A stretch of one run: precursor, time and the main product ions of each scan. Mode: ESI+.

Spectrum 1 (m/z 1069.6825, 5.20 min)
268.9915 <396>
351.0095 <114>
433.0031 <753>
515.0068 <1000>
516.0215 <114>
597.0234 <317>
678.9905 <377>
761.0173 <352>
842.9971 <431>
925.0494 <198>
948.9521 <211>
1007.0327 <306>
1008.0496 <114>
1030.9546 <190>

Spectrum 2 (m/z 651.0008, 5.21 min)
104.9937 <854>
186.9932 <1000>
188.0149 <149>
269.0076 <621>
269.9996 <149>
292.9529 <371>
374.9487 <149>
374.9760 <216>
456.9490 <149>
538.9539 <349>
538.9768 <371>
539.9690 <243>
620.9533 <187>
621.9727 <149>

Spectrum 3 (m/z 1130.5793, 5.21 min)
433.0089 <328>
515.0101 <964>
516.0119 <281>
597.0096 <531>
679.0089 <746>
761.0134 <673>
762.0177 <269>
843.0176 <1000>
844.0093 <475>
925.0408 <612>
926.0284 <308>
1007.0193 <590>
1008.0095 <399>
1089.0341 <363>

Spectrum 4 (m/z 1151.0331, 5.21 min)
268.9984 <384>
432.9913 <733>
515.0037 <1000>
597.0268 <514>
678.9979 <651>
679.0381 <973>
761.0018 <384>
761.0405 <384>
843.0094 <596>
843.0583 <568>
925.0152 <671>
925.0579 <562>
1007.0327 <692>
1088.9971 <384>

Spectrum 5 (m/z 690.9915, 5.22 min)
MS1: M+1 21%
104.9907 <416>
186.9950 <699>
268.9983 <1000>
292.9648 <114>
350.9883 <42>
374.9568 <95>
432.9970 <77>
456.9608 <186>
538.9733 <375>
620.9636 <365>

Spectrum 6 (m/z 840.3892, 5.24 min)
186.9950 <304>
268.9960 <783>
344.9698 <304>
347.9935 <304>
426.9886 <304>
433.0058 <1000>
508.9781 <304>
508.9940 <478>
515.0003 <783>
515.0449 <478>
590.9818 <478>
592.0275 <304>
673.0167 <478>
676.0203 <478>

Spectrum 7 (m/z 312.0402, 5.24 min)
148.0345 <1000>

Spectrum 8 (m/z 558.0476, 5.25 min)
104.9907 <147>
148.0362 <556>
186.9814 <59>
186.9968 <118>
189.0006 <59>
230.0429 <173>
268.9935 <416>
269.0119 <118>
269.9993 <118>
270.0108 <59>
270.9908 <59>
272.0118 <59>
312.0405 <1000>
351.0012 <59>

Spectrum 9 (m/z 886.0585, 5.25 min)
186.9910 <193>
268.9981 <416>
312.0330 <256>
433.0230 <306>
434.0002 <269>
435.0078 <155>
476.0533 <306>
514.9967 <755>
516.0145 <311>
516.0496 <193>
516.9949 <221>
558.0505 <1000>
597.0261 <206>
640.0197 <155>

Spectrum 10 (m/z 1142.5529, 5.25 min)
433.0025 <621>
515.0126 <1000>
516.0176 <433>
596.9987 <445>
679.0300 <684>
761.0086 <391>
842.9962 <588>
844.0287 <340>
925.0226 <406>
948.9856 <316>
1007.0404 <346>
1030.9805 <579>
1113.0319 <546>
1113.9696 <421>

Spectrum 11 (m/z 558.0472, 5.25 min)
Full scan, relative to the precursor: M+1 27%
104.9863 <59>
148.0328 <752>
186.9930 <148>
230.0386 <148>
268.9889 <148>
269.9969 <59>
270.0154 <89>
270.9954 <89>
271.0139 <59>
312.0330 <1000>
432.9996 <59>
435.0137 <59>

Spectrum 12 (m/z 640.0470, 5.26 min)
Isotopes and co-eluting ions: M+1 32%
104.9863 <58>
104.9993 <58>
148.0294 <168>
186.9776 <58>
186.9949 <116>
187.9954 <87>
188.9948 <58>
230.0322 <58>
269.0004 <451>
269.9854 <58>
271.0069 <116>
312.0405 <1000>
433.0025 <87>
476.0258 <87>

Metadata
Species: Homo sapiens
Mass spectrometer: ABI Sciex 6600 TripleTOF
Material: Cultured cells
Strain: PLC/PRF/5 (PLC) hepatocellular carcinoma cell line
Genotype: wild type
This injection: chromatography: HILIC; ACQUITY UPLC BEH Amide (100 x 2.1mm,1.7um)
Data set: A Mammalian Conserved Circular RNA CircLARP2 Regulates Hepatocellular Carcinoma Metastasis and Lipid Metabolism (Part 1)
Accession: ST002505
